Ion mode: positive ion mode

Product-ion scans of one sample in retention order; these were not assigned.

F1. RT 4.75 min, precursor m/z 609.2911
strong (>30%): 607.3002 607.3343 609.2853
medium (5-30%): 89.0602 109.0983 189.0630 210.0531 215.1265 263.0804 277.1638 337.2188 353.3080 397.2097 422.1937 453.2532 497.2645 500.2614 509.2737 539.2894 547.8157 549.2901 592.3695 605.8446 606.3475 606.4035 606.8021 606.8491 607.4253

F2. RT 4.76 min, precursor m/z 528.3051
strong (>30%): 171.1338 525.2922 528.3026
medium (5-30%): 89.0600 133.0881 141.0896 143.1056 144.1099 147.0773 151.1161 172.1409 199.1269 207.0465 215.1198 237.0162 285.1369 354.2233 363.1707 395.0972 402.2455 405.2336 431.2906 465.2021 476.1043 495.3286 511.3093 525.7886 526.3141

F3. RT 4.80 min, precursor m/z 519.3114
strong (>30%): 517.2872 517.3102 519.3168
medium (5-30%): 123.0416 133.0833 139.0866 163.0354 179.0686 189.0446 215.1227 251.1637 277.1305 291.1902 372.8725 375.1873 380.1865 417.2674 435.2703 437.3657 440.2885 443.1018 459.2736 499.3080 501.3214 501.7582 516.2877 516.3803 516.7917

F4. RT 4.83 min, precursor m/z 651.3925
strong (>30%): 649.3598 649.8614 651.3959
medium (5-30%): 131.0858 133.0893 156.0110 171.0982 189.0115 201.0492 215.1261 233.0672 245.1323 263.2394 277.2163 339.2526 368.2130 369.2176 388.2412 498.2492 607.3370 635.3842 640.3931 644.3421 647.8625 648.3525 648.8506 648.8930 649.3068

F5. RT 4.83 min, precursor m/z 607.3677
strong (>30%): 605.3327 607.3694
medium (5-30%): 89.0613 93.0259 159.0799 166.0923 171.1478 199.1362 221.1579 229.1533 245.0913 251.0760 261.0681 323.2156 323.2569 347.1472 347.1919 365.7522 405.2160 425.3692 439.2105 551.2960 586.3422 591.3126 604.3046 604.3620 605.4147 605.8378

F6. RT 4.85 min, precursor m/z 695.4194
strong (>30%): 693.3699 693.8763 695.4100
medium (5-30%): 133.0856 134.0893 175.0953 177.1106 184.0754 185.1198 199.1359 201.1128 215.1321 239.1617 269.1370 320.1917 347.1758 361.1816 455.2998 579.3383 645.3842 684.3877 691.4172 691.8845 692.3676 692.4847 692.8765 692.9285 693.2690

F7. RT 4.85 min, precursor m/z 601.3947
strong (>30%): 599.3533 601.3902
medium (5-30%): 83.0802 89.0599 117.0925 123.0810 133.0848 153.1078 171.1396 175.1261 189.1208 215.1267 228.1275 233.1574 245.1274 258.1399 279.2260 347.1922 357.1976 365.2324 429.7019 481.2290 584.3715 598.3346 598.4535 598.8459 599.2736 599.4476

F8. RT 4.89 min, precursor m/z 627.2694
strong (>30%): 263.0777 457.1728 624.0335 624.3096 625.3518 627.2734
medium (5-30%): 151.1150 191.1062 215.1288 227.1283 231.0546 279.2333 330.1613 374.2003 394.9710 401.1399 401.2471 433.2646 439.1561 453.1765 472.1911 541.9811 590.6135 591.3411 608.3762 623.0443 623.3113 625.0359

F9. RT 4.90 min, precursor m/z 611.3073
strong (>30%): 611.3065
medium (5-30%): 133.0844 201.1152 215.1228 423.1950 423.2299 424.2082 437.2104 597.3507 608.3412 609.3237 609.3862
weak (<5%): 125.0974 129.0890 139.0753 143.1068 199.1336 200.1411 213.1099 245.1393 401.2234 410.2271 451.2408 503.2922 591.3455 592.3588 608.4575 609.2816

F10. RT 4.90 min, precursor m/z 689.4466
strong (>30%): 689.4449
medium (5-30%): 149.0420 188.1312 213.1329 227.1293 277.0907 281.1559 319.2329 323.2544 344.6709 365.2367 425.2267 522.2136 532.7790 535.7867 587.2690 600.8312 627.3825 633.3277 653.3538 685.7123 686.3943 686.4914 686.8849 687.2999 687.3993 687.4341 687.8976

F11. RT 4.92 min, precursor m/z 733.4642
strong (>30%): 733.4680
medium (5-30%): 120.0827 145.0875 160.0877 171.1037 177.1166 195.1005 215.1379 229.0681 255.1638 277.0991 293.2086 322.1877 325.2672 329.1564 421.1653 507.2528 593.3687 608.3409 625.3373 682.4555 699.3839 719.9693 730.4247 730.4922 731.4235 731.4741 731.8702

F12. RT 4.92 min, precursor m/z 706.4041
strong (>30%): 703.3741 703.4224 704.3920 704.4318 706.4052
medium (5-30%): 118.0724 131.0715 145.1017 151.1073 167.1069 197.1165 201.1110 215.1224 229.1442 267.1704 275.2000 277.2230 291.1660 339.2520 347.1874 351.1786 426.2544 451.7610 622.3604 644.8497 699.4352 703.3373 703.9155

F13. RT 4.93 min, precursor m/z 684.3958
strong (>30%): 215.1298 681.3513 682.3519 684.3985
medium (5-30%): 177.1149 199.1285 239.1602 277.1064 277.2194 323.2546 373.2239 391.2204 453.2646 493.2353 508.2841 585.8391 603.3288 605.3559 647.4128 663.3673 663.4110 672.3822 672.8862 673.3830 680.9051 681.9060 682.4050 682.8748

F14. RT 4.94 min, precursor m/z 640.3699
strong (>30%): 640.3679
medium (5-30%): 89.0607 109.0997 123.1160 133.0862 175.0681 215.1275 221.1467 227.1340 233.0678 263.0775 265.1740 295.1181 323.2548 335.2237 493.2707 527.3273 541.3153 557.2868 607.3498 629.3575 637.2589 637.3628 637.8502 638.3269 638.3631 638.4012 638.8337

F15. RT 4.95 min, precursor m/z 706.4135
strong (>30%): 706.4086
medium (5-30%): 153.0937 177.1138 184.0756 199.1357 215.1287 216.1301 239.1561 240.1663 277.2196 295.2293 335.2142 337.2306 339.2540 435.2259 437.2367 597.7429 627.8739 644.8453 658.8563 671.4138 678.8768 685.3694 703.3240 703.4182 703.9100 704.4229 704.9036

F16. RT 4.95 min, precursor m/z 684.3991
strong (>30%): 681.3503 684.4021
medium (5-30%): 89.0621 133.0896 135.1153 139.0773 167.1048 197.1151 215.1268 216.1270 245.0732 259.1548 307.1547 321.2211 324.1375 349.1940 605.3571 622.8628 649.4459 663.3643 667.9031 679.0461 680.9072 681.8251 681.9133 682.3547 682.4114 682.8514

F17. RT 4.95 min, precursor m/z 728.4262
strong (>30%): 215.1280 725.4103 728.4212
medium (5-30%): 97.1012 107.0910 109.1029 184.0781 199.1357 217.1366 227.1279 228.0625 239.1666 245.1350 251.1319 283.1953 321.2480 553.2936 629.3662 637.3679 649.3832 649.8630 683.9393 695.3887 722.4351 725.9388 726.3901 726.4479 726.8763

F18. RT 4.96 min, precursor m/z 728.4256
strong (>30%): 728.4224
medium (5-30%): 125.0950 173.1183 177.1130 199.1350 201.1225 215.1296 227.1276 239.1584 319.1887 321.2481 339.2533 630.3723 649.4200 659.3726 670.3676 690.4150 697.4135 700.4334 705.3901 708.4078 716.4171 725.3609 725.4189 725.8996 725.9457 726.4025 726.9092

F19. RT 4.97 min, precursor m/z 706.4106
strong (>30%): 703.4333 706.4139
medium (5-30%): 81.0683 131.0724 167.1084 197.1145 199.1341 211.0995 213.1502 215.1273 227.1204 227.1664 239.1651 277.1315 277.2165 295.1347 305.1347 367.2077 413.2274 607.3453 607.8483 685.4316 687.3867 698.3839 704.3306 704.4094 704.4516 704.8748

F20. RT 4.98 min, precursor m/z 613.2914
strong (>30%): 163.1113 189.1116 215.1285 227.0561 227.1296 245.0674 425.1900 593.3549 610.3402 610.8621 611.2892 611.3391
medium (5-30%): 125.0962 133.0893 183.1020 185.1198 275.1986 281.0901 397.1098 415.2655 426.1831 429.2464 439.2358 451.2706 573.5617 577.3747 597.3466 609.3790

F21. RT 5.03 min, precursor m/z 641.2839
strong (>30%): 453.1798 641.2852
medium (5-30%): 89.0613 125.0991 133.0838 171.0983 177.1153 215.1196 215.1320 227.0553 227.1244 245.0704 246.1376 263.0804 301.0966 323.2520 401.2245 415.1724 433.2879 454.1799 471.1877 597.3682 623.3391 638.3333 638.3675 639.3301 639.3757 639.4398

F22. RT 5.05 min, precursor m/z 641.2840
strong (>30%): 641.2844
medium (5-30%): 149.1018 215.1263 217.0722 227.0602 227.1256 228.1343 245.0714 263.0747 301.0966 325.2671 453.1806 453.3356 454.1849 459.3523 471.1895 472.1763 473.2351 509.2249 623.3724 625.3062 628.3501 637.4054 638.3796 638.4169 639.3400
weak (<5%): 133.0767 169.1173

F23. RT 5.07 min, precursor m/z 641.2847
strong (>30%): 227.1264 335.2215 638.3573 639.3334 639.3704 641.2918
medium (5-30%): 151.1112 199.1351 209.1163 215.1253 219.1530 227.0579 229.1440 245.0697 263.0847 285.0948 301.0917 303.1161 385.1948 415.2403 453.1902 459.2695 471.1927 566.3104 589.3812 623.3502 625.3630 639.4096

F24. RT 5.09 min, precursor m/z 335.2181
strong (>30%): 335.2221
medium (5-30%): 124.1195 155.0024 158.1601 167.1448 179.1413 201.1692 205.1947 220.1345 229.0759 233.0696 237.1579 248.1211 250.1140 253.1857 259.0124 261.7087 279.2192 283.1705 302.2254 303.1401 312.1317 318.1753 318.2058 333.2066
weak (<5%): 107.0859 159.1145 228.1850

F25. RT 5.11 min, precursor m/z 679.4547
strong (>30%): 677.3926 679.4561
medium (5-30%): 89.0594 153.0938 177.1142 189.1195 199.1320 213.1452 221.1477 225.1086 269.1428 293.1595 329.1542 335.2139 339.2533 343.2429 367.1920 412.1963 415.2346 439.2345 453.3288 493.2420 601.3623 645.3785 661.4113 675.8994 676.4205 676.8738

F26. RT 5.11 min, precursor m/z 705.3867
strong (>30%): 705.3848
medium (5-30%): 133.0851 161.1268 197.1106 199.1304 215.1294 239.1694 243.1234 273.1815 277.0966 335.2252 357.2166 365.1539 391.2094 461.9097 539.2723 685.4113 691.4232 702.3984 702.4352 702.8822 703.3299 703.4193
weak (<5%): 383.2383 399.2013 404.2620 420.2494 515.2313

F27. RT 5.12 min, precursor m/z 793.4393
strong (>30%): 793.4329
medium (5-30%): 215.1296 307.1876 333.1927 335.2166 789.4442 790.4710 790.9657 791.3990 791.4572 791.7796
weak (<5%): 125.0975 169.1163 275.0763 349.1573 389.2287 457.2504 483.2586 545.2740 577.3313 625.3382 659.3996 733.3422 755.4095 759.4960 761.4411 769.3257 789.9503

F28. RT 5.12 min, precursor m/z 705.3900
strong (>30%): 705.3846
medium (5-30%): 99.0815 133.0844 135.1181 167.1095 199.1318 203.1451 215.1247 231.0587 263.1584 278.1419 293.2137 313.1778 388.2546 455.2546 525.3322 669.4070 670.3632 677.3917 685.5150 701.3755 701.4262 701.8922 701.9569 702.4178 702.8670 702.9155 703.4177

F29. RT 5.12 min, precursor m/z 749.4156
strong (>30%): 747.4387 749.4188
medium (5-30%): 89.0610 121.0546 133.0834 157.1007 161.0965 199.1373 215.1254 233.1417 335.2236 339.1834 343.1857 350.1497 381.2422 407.7524 496.2942 525.2748 531.3256 552.3096 577.3434 678.4195 745.4462 745.9405 746.4294 746.9243 747.3765 747.8885

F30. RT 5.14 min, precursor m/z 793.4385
strong (>30%): 793.4352
medium (5-30%): 117.0565 133.0894 147.1184 169.1239 189.1100 199.1264 199.1469 215.1256 233.0752 286.1863 309.1331 335.2150 373.2397 462.2816 484.3328 619.8477 641.3634 735.2894 764.9402 789.4384 789.4955 789.9399 789.9832 790.4585 791.3601 791.4518 791.9136

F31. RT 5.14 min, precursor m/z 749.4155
strong (>30%): 749.4134
medium (5-30%): 89.0583 133.0883 171.0999 187.1318 203.1557 255.1717 265.0778 265.1862 283.1612 321.2346 333.1995 339.2580 355.1810 424.2251 469.1964 541.3395 607.2942 657.4122 693.4106 728.9438 739.4293 745.4272 745.9454 746.4159 746.9411 747.3964 747.4517

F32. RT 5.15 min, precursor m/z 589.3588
strong (>30%): 89.0579 215.1283 387.2445 586.3317 587.3403
medium (5-30%): 97.1014 121.1017 171.0975 177.1117 227.1253 229.1193 245.1379 313.2065 323.2493 335.2025 335.2311 369.2321 373.2116 383.2028 429.2444 524.8275 553.3402 571.3523 572.3799 573.3362 585.8400 587.3999 587.8195

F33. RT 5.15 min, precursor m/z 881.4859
strong (>30%): 879.4733 881.4847
medium (5-30%): 133.0855 181.0502 199.1322 215.1438 255.0890 428.2183 437.2468 493.2427 502.3007 511.3169 517.2620 539.2941 573.3405 590.8365 601.8552 609.2809 616.1383 637.2596 821.3738 832.7480 868.5024 877.4278 877.5255 878.4588 878.5129 879.5389

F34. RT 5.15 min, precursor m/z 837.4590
strong (>30%): 837.4644
medium (5-30%): 133.0859 167.1063 198.1369 210.1256 215.1277 233.0567 242.1575 254.1920 333.1244 337.2336 419.2405 491.2429 502.2674 523.3081 552.8280 593.2920 682.3553 733.9781 752.9297 787.4542 797.1290 833.4857 834.4940 834.9777 835.4734 835.5175 835.7643

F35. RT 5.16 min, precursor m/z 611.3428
strong (>30%): 608.3452 609.3361 611.3374
medium (5-30%): 91.0499 97.1045 123.0809 133.0892 154.0065 194.1208 199.1335 207.0961 215.1259 257.1050 277.0942 289.0874 365.1790 388.2064 405.2149 423.2344 428.3648 430.3172 437.2140 439.2308 453.2351 581.2914 593.3203 595.3114 608.2953

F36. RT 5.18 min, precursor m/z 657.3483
strong (>30%): 133.0836 153.1293 169.1243 171.1005 189.1133 199.1244 227.1274 239.1641 277.2153 291.1708 323.2597 371.2299 415.2440 453.2468 469.2392 541.3655 621.3301 622.3351 654.3895 654.8522 654.8954 655.3532 655.3967
medium (5-30%): 125.0926 141.0885 335.2140 361.1997 639.3333

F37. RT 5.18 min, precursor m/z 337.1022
strong (>30%): 335.2172 337.1048
medium (5-30%): 93.0689 107.0853 119.0004 120.0817 122.0583 130.0469 133.0810 133.0999 145.0867 171.1079 200.1164 201.1587 222.0877 230.1899 235.0981 236.0957 243.1190 261.1884 280.2329 281.0834 281.1388 291.1177 292.0779 297.7648 319.2372 335.1868

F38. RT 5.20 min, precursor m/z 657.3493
strong (>30%): 215.1296 227.1302 397.2242 415.2375 451.2345 469.2389 470.2491 639.3432 654.3807 654.8912 655.3118 655.3838
medium (5-30%): 149.0887 177.1109 189.1076 213.1491 229.1425 321.2374 325.2771 469.2808 471.2819 605.3925 621.3136 623.3375 637.3788 641.3600 641.3863 653.8593

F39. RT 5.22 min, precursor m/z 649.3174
strong (>30%): 649.3242
medium (5-30%): 94.0663 133.0848 145.0819 175.1069 184.0687 211.1406 215.1272 233.1442 237.1592 257.1958 265.1607 275.1488 324.2658 336.2256 339.2570 425.1750 461.2136 475.2302 481.3394 517.2036 555.8162 645.4161 646.3386 646.4221 646.8543 647.3444 647.4276

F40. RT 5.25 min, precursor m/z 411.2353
strong (>30%): 411.2324
medium (5-30%): 149.0968 251.1747 355.2326 409.2256 409.2617 409.3446
weak (<5%): 81.0715 149.0603 163.0300 167.1081 172.1445 211.1268 211.1731 240.1188 243.1514 261.1863 265.1505 267.1986 279.2266 293.1290 376.4285 380.2182 390.0359 392.2147 401.2439 405.1720 409.2985

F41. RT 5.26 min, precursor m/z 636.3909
strong (>30%): 325.2697 633.3735 633.4293 634.3671 636.3909
medium (5-30%): 117.0763 133.0982 193.1246 277.0981 278.1667 307.2594 321.2391 323.2640 335.2177 351.2248 355.2119 408.1333 433.2702 474.2338 519.3020 597.3682 607.3787 617.3789 633.4828 633.8834 634.4257 634.8452 634.8776

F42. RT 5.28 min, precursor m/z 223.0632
strong (>30%): 199.0767 207.1364 223.0644
medium (5-30%): 83.0823 92.0669 93.0745 110.1092 151.0227 151.0707 157.0868 163.1491 165.0982 172.0053 178.1157 182.0616 207.0323 208.0353 209.0099 210.9532 214.9805 216.9990

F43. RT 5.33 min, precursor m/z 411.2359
strong (>30%): 411.2328
medium (5-30%): 409.2563
weak (<5%): 81.0700 95.0805 97.0428 125.1009 133.0618 145.0205 145.0950 147.1367 150.0571 159.0798 194.0795 203.1053 214.0453 245.0666 267.1576 291.1634 309.2862 313.1940 348.1687 348.2846 381.1878 392.2567 404.8874 405.1543 409.2118 409.3462

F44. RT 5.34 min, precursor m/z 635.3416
strong (>30%): 633.3666 635.3384
medium (5-30%): 87.0408 89.0576 97.0666 135.1200 177.1039 227.1284 265.0615 305.1461 317.2147 319.2238 320.2267 321.1835 325.2756 335.2196 337.2314 365.1984 409.2161 449.2401 467.2150 467.2704 558.8668 569.0294 631.8689 632.3724 632.8752 633.8175

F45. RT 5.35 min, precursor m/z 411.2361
strong (>30%): 411.2383
medium (5-30%): 267.1676 376.3015 405.1724
weak (<5%): 133.0631 133.0840 141.0883 147.1171 157.0994 173.1010 184.0728 209.0492 209.1472 225.1332 232.0517 232.1171 245.0713 245.1411 283.1224 287.1587 306.1617 325.2612 353.2548 363.7049 364.2388 370.2057 409.2893 409.6743

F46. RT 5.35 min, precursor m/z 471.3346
strong (>30%): 471.3284
medium (5-30%): 119.0534 125.0993 137.1334 149.0989 189.0894 209.1272 233.1483 300.2585 302.2202 309.1022 314.1759 323.1869 336.1617 373.2065 387.1503 405.1642 406.1680 423.1894 428.1803 452.2767 453.3405 454.3371 468.3026 469.2577 469.3095
weak (<5%): 109.1010 435.3435

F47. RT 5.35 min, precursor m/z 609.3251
strong (>30%): 609.3278
medium (5-30%): 125.0934 133.0836 211.0970 293.2083 323.2504 421.1783 421.2249 437.2113 453.2327 529.0450 607.3090 607.3438
weak (<5%): 89.0630 128.0643 188.1364 195.1068 213.1353 227.1277 324.2519 357.2127 369.2308 422.2227 433.2050 519.3077 526.7844 599.3365 606.3318

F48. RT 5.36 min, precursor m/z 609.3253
strong (>30%): 609.3295
medium (5-30%): 133.0990 171.0996 325.2750 421.2096 427.3590 606.3495 606.4143 607.2949 607.3516 607.3822
weak (<5%): 89.0621 135.1132 161.1267 169.1228 178.1261 215.1326 295.1919 353.1960 399.2402 427.2533 434.2429 437.2179 504.4284 555.3652 587.3439 591.3559 594.3779

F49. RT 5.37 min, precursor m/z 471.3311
strong (>30%): 471.3295
medium (5-30%): 137.1329 405.1625 453.3203 468.3215 469.3057 469.3336
weak (<5%): 105.1083 109.0999 179.1455 182.1029 185.1336 199.1342 207.0570 227.0543 249.1798 256.0798 258.9915 273.9802 298.0999 313.1460 423.1539 427.1897 428.1747 435.2732 454.3344 456.2473 468.2624

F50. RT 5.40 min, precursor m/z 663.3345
strong (>30%): 663.3401
medium (5-30%): 89.0583 149.0981 177.1069 309.1752 475.2246 476.2398 498.7871 502.3000 660.3695 660.8752 661.4106
weak (<5%): 91.0584 133.0820 213.1107 225.0637 277.1827 315.6981 339.2533 353.1887 357.2122 361.1905 392.2110 423.1878 437.2173 519.3242 520.2587 660.4389

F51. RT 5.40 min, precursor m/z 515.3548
strong (>30%): 515.3541
medium (5-30%): 512.3131 513.3167 513.3471
weak (<5%): 121.1004 122.1084 159.1194 171.1095 171.1409 181.0811 197.1111 207.0534 209.1278 219.1743 232.1244 248.1185 263.0934 265.1638 279.1667 284.1265 311.1223 326.1584 341.1661 411.2460 421.1801 483.4556 499.3734 511.2919
